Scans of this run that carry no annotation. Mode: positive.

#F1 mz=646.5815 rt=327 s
110.0725/47
120.0821/51
136.0772/100
209.1053/26
248.1629/42
266.1280/24
337.2009/23
365.1962/23
446.2655/49
622.3006/34

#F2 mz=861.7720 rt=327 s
110.0718/43
120.0819/26
209.1053/25
248.1626/45
337.2017/53
365.1959/43
408.2384/21
436.2341/34
446.2644/58
861.7728/100

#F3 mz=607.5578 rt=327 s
110.0735/40
120.0826/44
136.0789/74
173.0943/53
181.1058/46
209.1036/100
248.1621/46
280.1435/44
446.2643/53
466.2084/53

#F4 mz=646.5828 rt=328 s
110.0725/48
120.0821/49
136.0773/100
209.1054/26
248.1630/45
266.1273/31
337.2012/24
365.1968/24
446.2645/56
622.3000/31

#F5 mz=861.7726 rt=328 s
110.0723/52
120.0817/37
147.1137/24
209.1051/24
248.1625/46
337.2010/62
365.1965/46
436.2330/34
446.2643/61
861.7739/100

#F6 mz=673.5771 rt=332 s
120.0806/100
129.1016/99
136.0767/46
181.1065/36
209.1013/57
217.1393/30
226.1174/40
230.1468/30
355.6837/32
356.1848/33

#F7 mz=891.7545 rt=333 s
120.0827/77
129.1027/100
136.0745/93
159.0921/71
173.1293/45
183.1479/48
201.1223/60
584.2064/53
603.3347/41
877.9338/51

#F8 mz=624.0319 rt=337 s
331.9536/2
393.9689/2
455.9852/2
475.9931/2
477.9877/5
540.0054/11
558.0154/4
622.0295/100
624.0336/2

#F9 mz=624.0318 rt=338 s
393.9691/3
415.9721/2
455.9862/3
475.9923/3
477.9877/5
540.0049/12
558.0150/4
622.0292/100
624.0319/2

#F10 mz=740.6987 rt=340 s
110.0707/29
120.0796/31
129.0647/45
129.1014/56
136.0755/100
248.1590/50
258.1079/92
292.1298/28
393.1705/34
446.2627/47

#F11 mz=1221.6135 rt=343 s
120.0780/14
129.1077/16
173.1246/14
199.1060/14
216.1385/18
227.1004/17
245.1123/100
257.1925/14
543.2980/16
1014.7711/14

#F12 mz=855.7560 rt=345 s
120.0805/73
129.1000/100
130.0620/36
136.0767/62
159.0706/41
159.0887/39
201.0856/49
238.1200/50
260.0980/41
570.2450/39

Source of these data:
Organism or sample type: Homo sapiens
Acquired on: maXis
Material: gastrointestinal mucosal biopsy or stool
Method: aqueous extract, maXis
Data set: Human dataset
